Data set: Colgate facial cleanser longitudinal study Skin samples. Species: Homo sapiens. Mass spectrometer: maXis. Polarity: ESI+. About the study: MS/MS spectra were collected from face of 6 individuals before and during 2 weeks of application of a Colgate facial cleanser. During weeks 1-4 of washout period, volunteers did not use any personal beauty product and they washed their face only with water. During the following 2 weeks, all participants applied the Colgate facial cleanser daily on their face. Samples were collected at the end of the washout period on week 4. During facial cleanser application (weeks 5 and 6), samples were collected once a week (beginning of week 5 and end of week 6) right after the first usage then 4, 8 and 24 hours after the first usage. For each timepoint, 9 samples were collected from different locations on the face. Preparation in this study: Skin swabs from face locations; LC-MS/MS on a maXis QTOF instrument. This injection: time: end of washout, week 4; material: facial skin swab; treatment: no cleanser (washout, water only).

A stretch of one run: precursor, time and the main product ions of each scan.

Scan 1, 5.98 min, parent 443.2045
101.0666 (45)
142.9393 (100)
164.0782 (67)
171.1768 (42)
195.1241 (42)
199.1447 (49)
203.1384 (43)
207.1734 (47)
215.1818 (47)
230.1795 (59)
301.1746 (47)
379.3178 (47)
384.3202 (48)
427.3319 (42)

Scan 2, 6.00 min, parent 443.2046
95.0846 (7)
107.0755 (10)
133.0932 (7)
177.1217 (7)
179.0352 (9)
195.1252 (21)
219.2106 (6)
318.2541 (6)
360.1912 (7)
363.3136 (100)
364.3111 (28)
427.3568 (6)
441.2855 (8)
443.2074 (65)

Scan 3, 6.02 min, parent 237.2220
109.0996 (21)
111.0371 (19)
135.1162 (24)
150.1380 (22)
151.1541 (25)
175.1500 (37)
177.1756 (8)
178.1549 (17)
179.1014 (28)
197.2288 (28)
219.2010 (45)
219.2176 (62)
237.2237 (100)

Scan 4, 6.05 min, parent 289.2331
98.1144 (37)
109.0977 (100)
121.0140 (53)
124.1200 (59)
152.1140 (47)
161.0869 (76)
179.1762 (46)
197.1835 (39)
201.1488 (54)
226.2247 (38)
239.1089 (75)
240.0934 (82)
271.2027 (36)
271.2257 (80)

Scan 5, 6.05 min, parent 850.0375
245.1356 (8)
275.1945 (7)
299.9204 (11)
385.2927 (12)
431.9413 (9)
487.2286 (9)
491.2909 (7)
563.9619 (8)
583.9651 (8)
675.9708 (22)
695.9902 (6)
807.9941 (100)
809.0102 (16)
850.0421 (42)

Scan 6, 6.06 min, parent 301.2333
95.0831 (17)
109.0975 (25)
129.0840 (16)
135.1040 (15)
143.1025 (24)
171.1294 (18)
191.1749 (78)
209.1894 (100)
219.1972 (19)
227.2051 (44)
246.2132 (15)
281.2204 (25)
282.2508 (27)
283.2234 (21)

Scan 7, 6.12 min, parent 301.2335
95.0832 (11)
97.0626 (5)
107.0842 (4)
109.0986 (12)
121.0990 (18)
135.1142 (9)
191.1768 (63)
192.1823 (9)
209.1873 (100)
210.1909 (10)
227.2003 (24)
283.2234 (42)
284.2299 (7)
301.2367 (19)

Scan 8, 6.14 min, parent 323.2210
115.0821 (54)
125.0562 (60)
167.1026 (39)
179.1456 (40)
182.1550 (35)
194.1261 (38)
243.0626 (45)
243.2056 (35)
245.0452 (45)
263.2205 (32)
273.2151 (42)
305.1683 (60)
307.2589 (60)
321.2321 (100)

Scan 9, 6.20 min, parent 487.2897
133.0783 (8)
177.1123 (8)
195.1312 (4)
239.1469 (17)
407.3395 (100)
408.3414 (18)
409.3496 (5)

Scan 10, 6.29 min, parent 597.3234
517.2896 (11)
517.3649 (100)
518.3680 (27)
519.3764 (5)

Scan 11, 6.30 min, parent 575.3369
111.0851 (8)
133.0905 (19)
213.2292 (11)
257.2419 (7)
258.2549 (7)
293.2157 (9)
302.1581 (8)
327.2101 (24)
328.2072 (7)
495.4029 (100)
496.3954 (17)
573.3066 (9)
573.3509 (13)
573.4160 (11)

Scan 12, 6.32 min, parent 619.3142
133.0950 (40)
319.1975 (29)
319.2430 (36)
349.2144 (25)
499.3210 (58)
499.3584 (46)
499.4112 (24)
539.4050 (100)
539.4514 (94)
539.9706 (28)
540.4052 (35)
617.3176 (58)
617.3410 (47)
617.3977 (22)

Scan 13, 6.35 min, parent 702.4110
95.0529 (5)
121.0603 (5)
177.1227 (7)
277.0930 (5)
280.1415 (5)
407.2164 (4)
423.2190 (4)
605.4192 (100)
606.4226 (36)
607.4092 (5)
621.3500 (4)
621.3923 (7)
699.4445 (4)
702.4211 (4)

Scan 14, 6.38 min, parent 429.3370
93.0700 (77)
105.0684 (61)
107.0858 (72)
114.0576 (63)
123.0480 (69)
127.1495 (70)
159.0789 (99)
275.1596 (66)
277.0835 (68)
303.2727 (59)
310.3024 (100)
411.3538 (91)
412.3521 (69)
427.3426 (57)

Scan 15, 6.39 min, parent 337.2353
117.0783 (58)
135.1221 (80)
165.0872 (64)
166.0846 (87)
200.0314 (69)
235.1151 (93)
257.1647 (63)
265.1533 (55)
269.0799 (67)
271.1994 (100)
282.9127 (54)
292.2151 (56)
301.2018 (88)
319.2754 (81)

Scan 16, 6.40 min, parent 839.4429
125.0853 (10)
177.0939 (11)
223.1142 (15)
233.1504 (14)
279.1289 (12)
299.2447 (11)
463.2754 (10)
552.3595 (15)
719.5087 (12)
738.4924 (12)
740.5012 (12)
837.5226 (17)
837.6083 (11)
839.4517 (100)

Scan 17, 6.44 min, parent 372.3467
283.2660 (100)
284.2680 (16)
372.3511 (77)

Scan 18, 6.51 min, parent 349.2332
143.0858 (21)
151.0943 (18)
155.0681 (32)
170.0441 (26)
174.1441 (28)
177.0944 (27)
303.0908 (18)
317.2427 (26)
319.2256 (17)
321.2153 (20)
329.2426 (27)
331.2403 (28)
347.2210 (100)
347.2681 (48)

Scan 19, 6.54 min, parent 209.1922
93.0689 (9)
95.0870 (21)
97.9890 (13)
98.1004 (18)
109.1012 (26)
111.0803 (16)
121.1052 (25)
123.1156 (14)
129.1272 (13)
135.1152 (15)
167.1385 (9)
169.1933 (12)
191.1785 (100)
205.0916 (15)

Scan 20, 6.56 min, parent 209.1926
81.0756 (29)
95.0923 (47)
107.0883 (41)
109.1075 (34)
111.0745 (26)
111.1056 (26)
111.1193 (35)
113.1073 (17)
135.1249 (17)
139.1081 (23)
153.1288 (17)
163.1536 (21)
191.1938 (100)
192.1920 (34)

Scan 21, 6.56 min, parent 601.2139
171.1303 (36)
211.2309 (40)
233.0934 (84)
283.2844 (100)
285.2669 (35)
299.1622 (41)
319.2483 (66)
381.1238 (62)
382.1262 (48)
415.2945 (44)
479.2087 (43)
480.2138 (39)
599.4124 (61)
599.4637 (41)

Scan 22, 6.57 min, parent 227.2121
95.0895 (15)
97.1049 (11)
109.1053 (12)
111.1228 (10)
125.0987 (12)
135.1225 (15)
139.1172 (13)
171.1458 (12)
191.1473 (15)
191.1874 (100)
209.1516 (16)
209.1994 (97)
210.2047 (14)
227.2101 (53)

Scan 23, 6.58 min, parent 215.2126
89.0643 (38)
95.0847 (40)
97.0982 (47)
101.0615 (100)
103.0787 (36)
109.1050 (76)
117.0945 (59)
155.1072 (38)
168.1571 (38)
177.1673 (48)
181.1508 (37)
195.1813 (38)
212.0668 (34)
213.1261 (37)

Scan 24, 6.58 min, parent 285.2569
88.0665 (27)
95.0500 (29)
125.1290 (39)
135.1227 (28)
225.2253 (34)
230.0425 (33)
231.2146 (63)
248.2507 (37)
249.2292 (35)
250.2253 (28)
252.2106 (31)
266.1716 (31)
266.2344 (47)
285.2536 (100)

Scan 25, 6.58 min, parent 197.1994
81.0723 (20)
85.1055 (22)
86.1037 (25)
95.0830 (68)
97.1021 (36)
98.1030 (23)
109.1038 (100)
115.0722 (32)
123.1152 (61)
154.9924 (19)
171.9447 (23)
179.1797 (82)
181.1637 (21)
182.0917 (25)

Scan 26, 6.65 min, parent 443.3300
111.0805 (78)
115.0724 (74)
123.0740 (69)
127.1505 (85)
169.0909 (67)
190.1672 (72)
225.0827 (100)
241.1616 (69)
267.1183 (75)
271.2531 (78)
341.2443 (86)
384.2160 (69)
401.2589 (69)
428.3243 (78)

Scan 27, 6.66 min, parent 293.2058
91.0428 (61)
95.0884 (56)
108.0794 (59)
109.0978 (44)
115.0397 (100)
159.1238 (46)
165.1293 (47)
175.1483 (47)
191.1524 (50)
230.1169 (54)
277.1734 (49)
277.2098 (59)
291.2357 (76)
291.2740 (52)

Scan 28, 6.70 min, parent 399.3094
117.0907 (1)
134.0477 (1)
157.0843 (1)
163.1471 (1)
183.1465 (1)
202.1566 (1)
256.2298 (1)
303.2810 (1)
309.2818 (10)
310.2862 (2)
339.2440 (1)
383.2628 (1)
397.2759 (1)
399.3082 (100)

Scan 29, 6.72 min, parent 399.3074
107.0649 (35)
121.1090 (19)
130.0533 (19)
147.0740 (20)
161.0300 (22)
187.0226 (20)
193.1245 (18)
297.3081 (20)
303.3018 (28)
309.2790 (100)
310.2901 (49)
331.2056 (25)
363.2628 (18)
397.2740 (23)

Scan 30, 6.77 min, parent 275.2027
107.0683 (68)
119.0799 (62)
176.0741 (23)
185.1355 (82)
205.9032 (37)
209.1558 (50)
257.1548 (62)
257.2022 (100)
257.2688 (16)
258.1920 (74)
258.2407 (34)
262.2528 (14)

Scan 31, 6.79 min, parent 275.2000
96.8833 (19)
109.0977 (84)
175.0821 (100)
232.2233 (63)
237.0598 (63)
239.1666 (88)
256.2718 (41)
257.2371 (28)

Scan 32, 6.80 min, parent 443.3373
175.1115 (3)
177.0292 (6)
179.0704 (22)
259.0347 (21)
287.1057 (4)
315.0986 (32)
333.1070 (17)
343.1657 (11)
371.1598 (5)
389.1736 (28)
390.1708 (5)
425.3403 (4)
441.3822 (5)
443.3381 (100)

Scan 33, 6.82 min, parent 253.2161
95.0924 (33)
97.1007 (30)
109.0695 (31)
113.9690 (22)
137.1360 (34)
179.1325 (23)
188.0101 (22)
197.1519 (35)
206.0040 (26)
217.1884 (61)
217.2136 (23)
219.2159 (37)
235.2029 (100)
236.2206 (32)

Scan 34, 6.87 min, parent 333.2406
107.0983 (74)
133.0822 (74)
149.0593 (64)
151.0951 (71)
183.1124 (69)
189.1766 (64)
191.1648 (78)
191.1958 (69)
192.1296 (73)
245.2161 (67)
313.1579 (62)
313.2676 (74)
331.2273 (66)
331.2680 (100)

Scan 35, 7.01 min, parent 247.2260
110.0937 (10)
123.0477 (12)
124.0868 (22)
151.1469 (10)
159.1359 (16)
173.1551 (11)
190.1231 (10)
210.1850 (13)
229.2150 (100)
230.2117 (37)

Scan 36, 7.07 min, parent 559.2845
133.0862 (4)
177.1125 (2)
239.0861 (1)
239.1475 (1)
283.1754 (2)
285.2736 (1)
333.1470 (1)
439.3350 (5)
455.3298 (2)
479.3318 (2)
479.3897 (12)
480.3902 (3)
556.3995 (1)
559.2877 (100)

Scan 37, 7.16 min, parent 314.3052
95.0806 (75)
113.0954 (52)
115.0738 (45)
137.1051 (49)
149.0625 (90)
150.0494 (56)
189.1721 (73)
239.2275 (35)
245.2269 (51)
246.1900 (37)
263.2411 (100)
295.2662 (61)
296.2815 (44)
297.2812 (42)

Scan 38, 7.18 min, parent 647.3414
239.0850 (2)
283.1044 (1)
329.3047 (1)
335.2495 (2)
337.1049 (2)
347.2495 (3)
371.2292 (2)
527.3856 (9)
528.3955 (3)
563.3746 (2)
567.4459 (9)
568.4407 (4)
645.4088 (2)
647.3369 (100)

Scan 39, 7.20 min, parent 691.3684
285.3005 (2)
363.2474 (2)
415.2817 (3)
571.4160 (9)
571.4506 (7)
572.4104 (3)
572.4625 (3)
611.4858 (8)
612.4750 (2)
612.5083 (3)
671.5013 (2)
689.4067 (3)
689.4737 (3)
691.3718 (100)

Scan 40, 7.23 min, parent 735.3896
89.0606 (3)
403.2762 (4)
407.2703 (3)
435.2978 (2)
441.2215 (3)
481.3421 (2)
615.4541 (9)
616.4510 (3)
655.4782 (7)
655.5140 (10)
656.5065 (6)
732.4453 (3)
733.4443 (6)
735.3978 (100)

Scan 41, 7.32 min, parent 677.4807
321.2422 (3)
337.0971 (2)
345.2411 (2)
349.2656 (3)
365.1306 (2)
365.2501 (2)
365.2864 (2)
376.3001 (2)
379.2765 (15)
380.2727 (2)
674.4753 (2)
675.4177 (3)
675.5172 (2)
677.4710 (100)

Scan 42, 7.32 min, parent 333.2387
93.0740 (3)
95.0496 (1)
109.1071 (3)
110.0721 (2)
149.0659 (3)
243.2073 (1)
269.2417 (3)
283.1499 (2)
292.2551 (3)
297.2413 (1)
310.2675 (1)
315.2711 (3)
331.2046 (2)
333.2359 (100)

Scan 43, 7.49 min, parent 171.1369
171.1048 (11)
171.1377 (100)
171.2022 (3)

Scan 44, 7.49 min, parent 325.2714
91.0527 (34)
109.0989 (42)
119.0836 (29)
161.1271 (26)
167.1489 (33)
189.1541 (41)
195.1343 (26)
245.2276 (33)
249.2533 (50)
263.2317 (43)
264.2309 (29)
277.2148 (46)
279.2293 (100)
323.1411 (39)

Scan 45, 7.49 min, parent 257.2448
95.0844 (64)
101.0579 (100)
109.0995 (51)
117.0916 (63)
123.0798 (55)
123.1145 (42)
125.1241 (40)
149.1330 (55)
161.1312 (56)
167.1461 (43)
185.1573 (44)
197.1155 (51)
237.2078 (37)
239.1489 (59)

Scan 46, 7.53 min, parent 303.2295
95.0448 (10)
183.1331 (14)
189.1679 (12)
259.2366 (8)
268.9751 (9)
287.2213 (5)
301.1377 (8)
301.1740 (6)
301.2059 (7)
303.2317 (100)

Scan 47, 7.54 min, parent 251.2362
95.0849 (35)
96.0911 (18)
99.1117 (16)
111.0725 (12)
123.1179 (25)
149.1317 (20)
177.1659 (23)
225.2061 (11)
230.0034 (5)
233.2342 (100)

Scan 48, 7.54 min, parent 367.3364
95.0845 (13)
96.0861 (12)
137.1284 (16)
137.1449 (14)
159.1194 (47)
174.1380 (12)
185.1300 (15)
199.1517 (13)
241.2120 (14)
271.2599 (14)
324.3407 (14)
365.1491 (49)
365.3022 (22)
367.3418 (100)

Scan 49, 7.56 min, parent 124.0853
116.8678 (2)
124.0856 (100)

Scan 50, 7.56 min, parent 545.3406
123.0230 (6)
123.0399 (35)
149.0558 (9)
160.1345 (5)
243.1643 (5)
245.1453 (5)
289.1660 (6)
311.1449 (13)
405.3036 (7)
449.3896 (6)
466.4076 (14)
542.4270 (7)
543.3868 (10)
545.3409 (100)

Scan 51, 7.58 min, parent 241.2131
93.0692 (11)
95.0823 (9)
97.0620 (7)
109.0964 (16)
111.1148 (20)
121.0976 (14)
125.1278 (8)
171.1400 (7)
177.1624 (6)
191.1747 (100)
192.1813 (13)
209.1854 (76)
210.1933 (10)
241.2125 (99)

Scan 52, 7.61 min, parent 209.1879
85.0700 (19)
107.0855 (17)
109.0972 (17)
121.0992 (20)
135.1196 (28)
149.1367 (12)
177.0605 (18)
191.1759 (68)
192.1956 (15)
209.1840 (100)

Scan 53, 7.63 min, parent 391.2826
95.0875 (7)
109.0638 (6)
111.1134 (6)
133.1030 (6)
181.0129 (7)
193.1609 (5)
283.0994 (6)
301.2566 (6)
311.2503 (7)
312.2980 (12)
333.1540 (9)
344.2712 (6)
371.3480 (5)
391.2779 (100)

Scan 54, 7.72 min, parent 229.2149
89.0407 (5)
90.0620 (10)
103.0707 (6)
115.0786 (9)
117.0880 (12)
153.1247 (3)
193.0139 (6)
193.0734 (7)
201.1815 (64)
202.1872 (21)
209.1853 (5)
219.2010 (11)
220.1981 (12)
229.2115 (100)

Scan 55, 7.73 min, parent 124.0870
123.0781 (20)
123.1083 (4)
123.9624 (7)
124.0321 (4)
124.0848 (100)

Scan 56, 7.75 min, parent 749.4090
125.0975 (2)
159.1225 (2)
164.0578 (3)
421.2585 (4)
423.2929 (4)
629.4469 (5)
630.4025 (4)
669.4446 (2)
669.5078 (4)
670.5059 (3)
747.4526 (2)
747.5090 (6)
747.5477 (7)
749.4151 (100)

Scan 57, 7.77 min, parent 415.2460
113.1231 (3)
143.0792 (10)
239.2137 (3)
257.2292 (4)
262.1435 (3)
265.2771 (3)
297.2501 (3)
305.1272 (4)
335.1548 (4)
375.2475 (4)
399.3189 (5)
400.3083 (5)
413.3274 (3)
415.2442 (100)

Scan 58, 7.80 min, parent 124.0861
96.0922 (5)
124.0863 (100)

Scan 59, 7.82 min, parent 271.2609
95.0890 (3)
101.0590 (9)
103.0697 (4)
109.1003 (5)
117.0974 (10)
135.1045 (5)
145.1146 (4)
159.1400 (5)
177.1503 (4)
195.1748 (6)
197.0699 (3)
240.2080 (4)
248.2133 (4)
271.2593 (100)

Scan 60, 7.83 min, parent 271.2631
97.0675 (18)
97.1008 (15)
99.1116 (12)
101.0593 (16)
103.0736 (14)
105.0688 (10)
111.0788 (11)
159.1188 (14)
228.0753 (16)
247.2260 (14)
251.2494 (17)
255.2164 (11)
269.2526 (14)
271.2669 (100)

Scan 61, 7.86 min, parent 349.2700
159.1110 (2)
241.1542 (2)
246.2157 (2)
261.1476 (2)
275.1037 (2)
280.2245 (2)
287.1284 (2)
293.1263 (2)
293.1744 (3)
309.1700 (2)
332.1950 (2)
347.1800 (2)
347.2563 (12)
349.2691 (100)

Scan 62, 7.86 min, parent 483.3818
87.0426 (5)
95.0475 (4)
133.0993 (4)
145.1146 (5)
165.0927 (4)
191.0704 (5)
229.1519 (6)
243.2187 (5)
297.2496 (5)
465.3496 (5)
481.3021 (8)
481.3724 (100)
481.4589 (5)

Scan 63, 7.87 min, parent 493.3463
111.0818 (27)
123.0771 (21)
186.9462 (28)
201.1485 (20)
211.1310 (26)
239.1721 (19)
241.2464 (27)
247.1000 (22)
343.1948 (21)
379.2670 (33)
419.3397 (20)
457.3793 (25)
475.3301 (21)
491.3291 (100)

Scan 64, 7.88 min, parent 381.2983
113.0917 (23)
125.0548 (23)
133.0805 (20)
139.1032 (29)
205.1924 (24)
241.2192 (21)
259.2097 (30)
281.2726 (24)
321.3091 (21)
323.1351 (22)
329.2794 (26)
365.3022 (100)
379.1810 (23)
379.2759 (33)

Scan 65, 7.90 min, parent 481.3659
87.0433 (7)
121.0584 (5)
123.0733 (7)
173.1133 (8)
193.1490 (7)
209.1606 (6)
242.1828 (5)
259.1663 (7)
266.2507 (11)
283.1151 (6)
298.2720 (10)
327.2406 (6)
479.3443 (19)
481.3684 (100)

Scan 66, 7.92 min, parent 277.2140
119.0875 (14)
130.9872 (17)
149.1403 (13)
205.1235 (11)
212.0957 (9)
219.2084 (10)
222.2586 (8)
222.9234 (6)
234.1420 (13)
237.1449 (7)
243.1333 (11)
275.1095 (8)
277.2176 (100)

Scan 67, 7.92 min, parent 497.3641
87.0444 (11)
97.1060 (9)
211.1169 (8)
355.2553 (11)
379.2567 (12)
381.2734 (91)
382.2735 (49)
383.2787 (10)
423.2785 (20)
424.2885 (9)
439.3120 (22)
480.4372 (9)
495.3529 (12)
497.3631 (100)

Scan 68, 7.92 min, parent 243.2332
83.0736 (17)
85.1010 (22)
97.1024 (14)
109.1027 (14)
135.1219 (15)
195.1670 (13)
215.1963 (100)
216.1942 (8)
227.1684 (9)
233.2150 (26)

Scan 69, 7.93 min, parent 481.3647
150.1355 (6)
177.1239 (6)
191.1755 (6)
195.0994 (6)
207.2061 (6)
229.1459 (6)
262.2542 (9)
282.2798 (8)
298.2777 (12)
465.4017 (9)
478.3531 (9)
479.3056 (8)
479.3418 (8)
481.3664 (100)

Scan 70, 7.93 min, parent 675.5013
164.1161 (3)
167.1069 (3)
169.1967 (3)
175.1378 (3)
215.1250 (3)
365.3072 (3)
401.2253 (5)
406.2034 (3)
420.2406 (3)
431.2793 (2)
502.3517 (3)
673.4086 (5)
673.4606 (12)
675.4994 (100)

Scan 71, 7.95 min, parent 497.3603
115.0704 (8)
189.1677 (10)
204.1788 (8)
273.1762 (10)
299.2000 (8)
381.2798 (100)
382.2813 (43)
395.3069 (10)
423.2919 (21)
439.3251 (23)
481.3589 (9)
494.5772 (10)
495.2470 (12)
495.3535 (27)

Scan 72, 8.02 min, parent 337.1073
123.1128 (100)
133.1044 (56)
139.1217 (61)
151.0798 (65)
153.1235 (39)
193.0714 (35)
195.1595 (48)
223.1446 (38)
249.2446 (55)
261.2085 (34)
291.2607 (33)
295.1896 (32)
301.0743 (41)
317.1104 (32)

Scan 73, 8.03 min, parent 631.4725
193.0841 (33)
211.0949 (44)
228.1106 (33)
245.1111 (38)
269.1925 (38)
299.1684 (33)
337.1069 (41)
345.2024 (36)
353.2728 (41)
411.3559 (44)
573.3942 (43)
628.4305 (38)
629.3947 (51)
629.4279 (100)

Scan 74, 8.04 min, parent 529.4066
95.0859 (4)
113.1318 (5)
123.0376 (6)
175.1151 (6)
192.1154 (5)
197.0654 (5)
231.1620 (4)
253.1189 (5)
318.1750 (4)
357.2605 (4)
405.2614 (6)
493.3797 (5)
527.3735 (4)
529.4116 (100)

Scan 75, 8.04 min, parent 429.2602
137.0950 (14)
175.0856 (22)
189.1657 (14)
209.1864 (13)
233.1523 (19)
311.2046 (12)
324.3310 (13)
331.2436 (13)
350.2268 (14)
395.2331 (16)
413.3376 (64)
427.2920 (15)
427.3544 (16)
429.2619 (100)

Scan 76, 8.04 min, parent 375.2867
84.0488 (7)
97.0978 (10)
149.0597 (11)
159.1066 (10)
260.1469 (7)
277.0951 (10)
289.1053 (7)
330.1481 (12)
330.1858 (8)
359.2303 (8)
372.3233 (8)
373.2213 (5)
373.2684 (8)
375.2845 (100)

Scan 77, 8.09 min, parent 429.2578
114.0589 (6)
171.1024 (7)
247.2044 (6)
308.2601 (8)
308.2895 (7)
324.3211 (5)
354.2045 (6)
365.2119 (6)
391.2566 (6)
396.3233 (7)
427.1978 (8)
427.2733 (10)
427.3255 (8)
429.2560 (100)

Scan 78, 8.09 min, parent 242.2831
93.0723 (8)
103.0736 (4)
111.1153 (8)
205.1956 (7)
224.2055 (7)
242.2811 (100)

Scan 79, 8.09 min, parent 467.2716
173.1358 (7)
175.1479 (7)
189.1641 (13)
191.1761 (6)
201.1570 (11)
207.1890 (6)
221.1883 (8)
255.2316 (8)
409.3412 (6)
449.3601 (6)
451.3613 (9)
465.3141 (16)
465.3660 (9)
467.2733 (100)

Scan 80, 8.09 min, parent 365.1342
132.0966 (8)
149.0281 (10)
151.0417 (11)
151.0939 (11)
249.1532 (10)
251.0441 (7)
288.1978 (8)
294.7876 (8)
303.1693 (7)
331.3602 (11)
345.3187 (8)
363.2276 (13)
363.2867 (36)
365.1314 (100)

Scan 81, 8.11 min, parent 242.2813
103.0813 (9)
128.1187 (7)
149.1368 (8)
153.1258 (9)
163.1102 (9)
164.1566 (3)
165.0820 (3)
189.1490 (9)
190.8691 (7)
207.1785 (3)
215.1929 (7)
223.0856 (5)
225.1430 (11)
242.2815 (100)

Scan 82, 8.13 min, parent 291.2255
90.0851 (13)
95.0846 (13)
183.1334 (14)
186.1153 (16)
193.1842 (13)
194.8420 (17)
208.1186 (11)
228.0422 (8)
231.0952 (6)
231.1738 (7)
234.0801 (8)
291.2242 (100)

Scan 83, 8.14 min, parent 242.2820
95.0394 (100)
113.1331 (50)
162.0952 (88)
201.1717 (75)
211.1628 (61)
240.1965 (70)

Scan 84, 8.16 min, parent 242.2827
120.0904 (8)
143.1017 (13)
191.1829 (9)
219.9937 (8)
223.1439 (10)
223.1729 (10)
242.2807 (100)

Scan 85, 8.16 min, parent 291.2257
95.0847 (7)
183.1784 (13)
189.1130 (11)
217.1930 (11)
223.1120 (8)
224.1304 (8)
233.0768 (7)
245.1505 (9)
272.2007 (11)
273.2110 (7)
291.2289 (100)

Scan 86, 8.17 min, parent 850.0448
167.0719 (8)
195.1272 (7)
319.9247 (14)
339.2171 (7)
385.2224 (8)
447.2515 (7)
455.2637 (12)
543.9371 (11)
807.8932 (10)
807.9744 (100)
808.9842 (18)
847.5636 (16)
848.4847 (8)
848.5311 (18)

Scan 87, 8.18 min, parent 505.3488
95.0850 (75)
109.0624 (89)
198.1154 (71)
211.0963 (88)
215.1558 (70)
262.2513 (90)
278.2147 (71)
280.2635 (88)
298.2753 (100)
301.2809 (77)
503.2706 (79)
503.3239 (72)
503.3599 (69)
503.4061 (83)

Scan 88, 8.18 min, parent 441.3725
153.1209 (5)
179.1080 (5)
217.1989 (6)
234.8380 (5)
237.2217 (7)
287.2263 (8)
313.1058 (5)
373.2193 (8)
423.3622 (12)
424.3547 (6)
425.4113 (5)
439.2142 (6)
439.3533 (5)
441.3672 (100)

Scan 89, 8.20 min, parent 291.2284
97.0680 (100)
129.0777 (77)
139.0297 (69)
166.0986 (69)
217.1042 (55)
240.1112 (47)
240.1824 (18)
271.2405 (81)
273.2520 (77)
275.1616 (98)

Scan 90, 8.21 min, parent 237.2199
79.0550 (47)
95.0753 (40)
121.1030 (46)
123.1108 (25)
127.1133 (38)
135.1198 (42)
137.1343 (30)
148.1187 (36)
163.0738 (35)
163.0891 (35)
190.1535 (8)
192.1907 (38)
197.0866 (40)
219.2186 (100)

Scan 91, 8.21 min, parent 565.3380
88.0367 (4)
177.1282 (6)
215.1679 (5)
220.1760 (4)
300.3059 (4)
356.2527 (5)
485.3844 (100)
486.3802 (52)
544.4777 (6)
545.4870 (8)
562.4789 (13)
563.3850 (13)
563.5038 (5)
